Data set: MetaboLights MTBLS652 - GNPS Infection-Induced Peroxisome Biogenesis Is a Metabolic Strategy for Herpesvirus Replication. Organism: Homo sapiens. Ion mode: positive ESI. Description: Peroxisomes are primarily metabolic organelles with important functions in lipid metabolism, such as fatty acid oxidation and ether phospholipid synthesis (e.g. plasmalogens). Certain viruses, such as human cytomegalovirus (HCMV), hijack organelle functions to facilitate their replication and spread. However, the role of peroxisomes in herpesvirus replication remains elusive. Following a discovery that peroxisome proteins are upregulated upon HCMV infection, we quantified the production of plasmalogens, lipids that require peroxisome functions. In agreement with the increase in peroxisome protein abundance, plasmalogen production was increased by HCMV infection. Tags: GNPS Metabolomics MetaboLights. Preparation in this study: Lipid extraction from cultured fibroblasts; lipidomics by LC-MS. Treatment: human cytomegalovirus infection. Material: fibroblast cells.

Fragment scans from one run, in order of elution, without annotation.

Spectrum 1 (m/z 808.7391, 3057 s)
790.312;1.000,521.296;0.328,749.333;0.322
623.092;0.263,670.859;0.206,722.055;0.203
562.223;0.200,785.381;0.195,519.196;0.190
549.293;0.186,433.202;0.177,745.617;0.175
688.866;0.166,762.794;0.165,739.951;0.158
581.193;0.155,469.044;0.124,546.043;0.123

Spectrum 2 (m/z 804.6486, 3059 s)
689.463;1.000,786.716;0.517,787.275;0.292
786.035;0.264,548.404;0.263,770.451;0.251
744.218;0.156,521.891;0.151,663.603;0.150
767.330;0.142,754.841;0.131,769.315;0.098
488.760;0.087,371.038;0.072,761.376;0.072
283.135;0.067,414.740;0.063,633.367;0.063

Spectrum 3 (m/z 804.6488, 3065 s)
689.397;1.000,787.134;0.720,786.380;0.582
770.525;0.504,488.952;0.308,733.236;0.266
414.914;0.223,548.996;0.194,663.560;0.179
664.996;0.178,354.969;0.171,743.950;0.162
619.013;0.153,758.040;0.149,589.414;0.143
576.159;0.142,267.078;0.141,520.962;0.132

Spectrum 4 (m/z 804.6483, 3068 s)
689.414;1.000,786.349;0.849,663.416;0.344
770.909;0.317,548.993;0.276,548.284;0.219
535.478;0.155,759.619;0.146,679.349;0.109
590.719;0.089,283.041;0.087,524.024;0.084
787.109;0.079,604.960;0.076,288.030;0.071
762.863;0.071,290.034;0.071,410.200;0.068

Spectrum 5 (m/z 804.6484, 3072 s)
689.388;1.000,786.392;0.729,787.220;0.546
744.082;0.341,548.850;0.331,605.469;0.278
488.816;0.227,663.820;0.162,424.960;0.146
434.288;0.124,661.208;0.116,635.965;0.114
683.212;0.099,465.296;0.098,517.212;0.096
355.193;0.095,736.800;0.091,572.452;0.076

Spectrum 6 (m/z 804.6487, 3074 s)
786.523;1.000,689.136;0.729,663.135;0.402
797.712;0.317,787.195;0.268,768.023;0.245
769.145;0.216,414.846;0.156,604.948;0.155
533.669;0.153,647.163;0.145,744.408;0.140
603.143;0.135,746.033;0.132,741.281;0.121
663.676;0.116,682.079;0.107,669.445;0.103

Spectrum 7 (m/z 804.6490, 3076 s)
786.769;1.000,689.419;0.723,562.498;0.606
787.565;0.443,779.583;0.376,663.093;0.261
548.779;0.260,488.929;0.248,400.948;0.225
548.121;0.194,414.867;0.171,767.582;0.161
532.644;0.157,760.127;0.145,533.297;0.145
657.191;0.143,749.700;0.132,413.458;0.131

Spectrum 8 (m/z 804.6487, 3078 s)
689.511;1.000,785.910;0.460,786.497;0.423
754.566;0.256,414.887;0.251,663.296;0.251
787.305;0.193,568.165;0.148,543.491;0.143
770.627;0.142,371.199;0.115,718.719;0.104
686.868;0.103,532.162;0.096,488.715;0.094
732.111;0.092,584.292;0.092,651.612;0.085

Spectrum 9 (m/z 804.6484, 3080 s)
786.410;1.000,787.228;0.400,689.355;0.274
663.211;0.247,414.815;0.221,758.076;0.184
619.743;0.162,770.155;0.122,754.585;0.111
550.368;0.110,785.550;0.106,488.728;0.101
576.279;0.086,788.955;0.079,673.540;0.071
502.794;0.071,524.127;0.070,444.781;0.061

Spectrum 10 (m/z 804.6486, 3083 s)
786.448;1.000,689.376;0.500,548.343;0.306
769.349;0.230,787.176;0.212,769.881;0.197
591.006;0.192,533.500;0.189,750.619;0.185
488.741;0.179,687.836;0.148,507.208;0.141
768.121;0.141,740.966;0.138,575.630;0.132
559.370;0.130,663.453;0.122,551.545;0.119

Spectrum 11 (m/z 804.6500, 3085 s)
786.832;1.000,786.247;0.903,689.315;0.559
632.397;0.386,770.555;0.361,760.311;0.360
504.996;0.341,689.821;0.328,489.012;0.326
787.594;0.276,636.945;0.246,577.395;0.226
663.694;0.198,686.616;0.178,785.217;0.169
646.715;0.166,745.383;0.159,671.365;0.154

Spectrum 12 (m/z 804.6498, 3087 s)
786.507;1.000,689.332;0.840,787.463;0.551
489.159;0.305,548.896;0.231,663.634;0.228
770.521;0.183,745.513;0.133,458.884;0.126
754.698;0.123,354.921;0.122,605.044;0.108
759.455;0.102,436.387;0.101,560.278;0.101
731.379;0.098,486.213;0.096,785.721;0.093

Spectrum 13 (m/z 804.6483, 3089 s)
786.349;1.000,689.299;0.554,758.021;0.312
524.286;0.277,787.166;0.242,689.871;0.220
605.604;0.200,770.288;0.198,606.169;0.193
568.532;0.171,767.959;0.163,726.799;0.126
546.298;0.122,414.955;0.118,754.692;0.115
548.360;0.107,587.546;0.089,661.964;0.086

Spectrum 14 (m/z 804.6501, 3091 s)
786.070;1.000,689.389;0.893,786.995;0.303
618.544;0.282,641.174;0.256,682.904;0.250
415.093;0.243,741.075;0.228,548.950;0.225
524.245;0.204,662.358;0.194,719.447;0.187
515.868;0.187,770.791;0.184,754.713;0.175
532.360;0.166,620.712;0.162,676.632;0.156

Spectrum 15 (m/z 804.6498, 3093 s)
786.370;1.000,689.348;0.602,785.545;0.403
787.378;0.144,619.301;0.131,759.412;0.125
663.320;0.123,743.886;0.109,561.697;0.104
488.904;0.098,605.106;0.097,711.882;0.065
661.294;0.058,501.123;0.048,340.956;0.047
573.167;0.043,507.083;0.042,720.167;0.038

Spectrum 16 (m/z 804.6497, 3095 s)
786.894;1.000,786.112;0.641,524.272;0.500
787.468;0.496,689.557;0.246,689.008;0.241
717.206;0.166,755.035;0.160,318.382;0.156
770.295;0.152,547.114;0.147,677.779;0.146
622.863;0.145,505.383;0.135,357.286;0.128
663.049;0.114,750.857;0.112,472.032;0.102

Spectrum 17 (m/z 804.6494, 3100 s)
786.503;1.000,689.463;0.459,787.252;0.322
488.708;0.316,788.479;0.281,770.729;0.251
769.830;0.240,646.992;0.121,600.040;0.115
754.496;0.107,378.213;0.101,501.449;0.101
795.288;0.097,357.118;0.094,769.288;0.092
741.034;0.090,743.807;0.084,541.365;0.083

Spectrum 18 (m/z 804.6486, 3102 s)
786.754;1.000,488.767;0.634,689.450;0.572
785.976;0.532,663.922;0.220,721.745;0.197
772.542;0.149,545.112;0.132,280.031;0.116
663.262;0.112,746.574;0.109,605.297;0.109
414.834;0.099,608.444;0.095,548.609;0.092
687.302;0.083,758.013;0.082,770.548;0.075

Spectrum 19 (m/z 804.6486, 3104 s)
786.645;1.000,787.294;0.583,770.571;0.568
689.397;0.533,786.024;0.461,523.900;0.308
683.257;0.290,463.113;0.257,705.794;0.249
548.357;0.227,740.822;0.222,605.400;0.220
543.031;0.206,717.128;0.186,616.548;0.184
771.113;0.173,489.018;0.172,533.202;0.172

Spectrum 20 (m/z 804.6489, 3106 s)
786.341;1.000,689.395;0.486,548.541;0.313
549.573;0.305,770.687;0.295,754.560;0.236
404.077;0.210,619.559;0.202,617.500;0.177
400.870;0.163,662.552;0.162,705.455;0.162
744.476;0.133,576.941;0.132,304.364;0.124
679.807;0.117,745.464;0.113,395.279;0.110

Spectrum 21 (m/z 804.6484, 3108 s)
787.019;1.000,689.236;0.588,619.243;0.472
663.212;0.359,786.334;0.302,488.500;0.267
398.707;0.252,696.031;0.169,526.283;0.160
770.583;0.148,735.539;0.131,505.210;0.121
524.194;0.114,407.131;0.113,727.121;0.113
605.224;0.111,687.028;0.110,282.955;0.106

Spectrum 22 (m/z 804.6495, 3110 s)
786.649;1.000,785.795;0.420,619.498;0.387
689.216;0.382,770.067;0.344,735.431;0.254
355.073;0.209,547.031;0.208,549.032;0.205
787.577;0.202,754.041;0.189,719.047;0.175
762.079;0.170,489.035;0.161,666.866;0.149
596.300;0.143,705.052;0.141,689.876;0.130

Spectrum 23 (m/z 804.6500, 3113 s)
786.364;1.000,787.220;0.810,548.786;0.531
770.488;0.500,535.327;0.336,785.710;0.318
605.289;0.304,717.240;0.292,414.756;0.242
715.831;0.238,392.127;0.175,689.334;0.150
619.537;0.145,583.298;0.140,687.867;0.139
582.046;0.119,533.967;0.118,328.296;0.110

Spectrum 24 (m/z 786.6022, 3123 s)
768.609;1.000,768.055;0.958,391.877;0.764
601.322;0.523,722.827;0.319,765.737;0.318
585.034;0.251,392.458;0.219,740.195;0.211
657.543;0.203,763.283;0.169,727.365;0.168
568.130;0.166,777.526;0.158,385.278;0.157
227.167;0.156,688.120;0.155,504.113;0.150

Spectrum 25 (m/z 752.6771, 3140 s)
521.197;1.000,481.289;0.956,507.332;0.412
392.228;0.333,453.343;0.301,535.233;0.264
524.075;0.262,734.618;0.238,509.426;0.211
562.153;0.147,682.540;0.128,733.722;0.114
442.174;0.113,389.295;0.104,496.911;0.095
735.319;0.089,651.449;0.082,564.367;0.076

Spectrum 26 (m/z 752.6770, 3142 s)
521.238;1.000,507.268;0.748,734.981;0.554
453.332;0.482,481.190;0.455,535.200;0.416
493.341;0.252,733.883;0.186,549.383;0.177
523.487;0.168,509.375;0.150,392.128;0.145
495.450;0.140,708.626;0.105,733.374;0.102
615.798;0.092,522.433;0.090,645.253;0.083

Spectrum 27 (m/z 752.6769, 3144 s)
521.357;1.000,481.263;0.888,507.118;0.684
453.217;0.590,535.228;0.484,734.372;0.436
392.259;0.428,509.214;0.278,493.155;0.263
549.314;0.188,390.268;0.177,735.285;0.163
360.959;0.155,364.168;0.100,706.080;0.087
589.694;0.083,524.626;0.074,584.033;0.062

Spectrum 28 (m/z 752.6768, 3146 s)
507.280;1.000,521.235;0.756,481.231;0.562
453.371;0.382,734.911;0.305,535.012;0.299
549.165;0.241,392.354;0.214,493.241;0.192
509.335;0.189,734.175;0.182,735.453;0.102
689.614;0.098,717.063;0.098,708.221;0.097
535.532;0.081,523.424;0.077,637.702;0.076

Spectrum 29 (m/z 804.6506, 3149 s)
786.332;1.000,689.367;0.628,770.706;0.501
605.116;0.343,633.229;0.281,577.431;0.247
769.405;0.204,507.374;0.201,355.093;0.163
689.949;0.155,488.915;0.152,774.378;0.120
762.859;0.119,786.936;0.112,493.288;0.110
712.119;0.106,760.536;0.099,362.887;0.098

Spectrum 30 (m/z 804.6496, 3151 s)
786.403;1.000,785.365;0.997,689.233;0.580
769.063;0.538,489.004;0.364,787.236;0.363
609.152;0.284,759.324;0.241,415.004;0.206
379.254;0.167,308.317;0.167,758.038;0.163
548.920;0.153,548.227;0.125,532.460;0.121
476.113;0.116,671.115;0.115,362.035;0.110
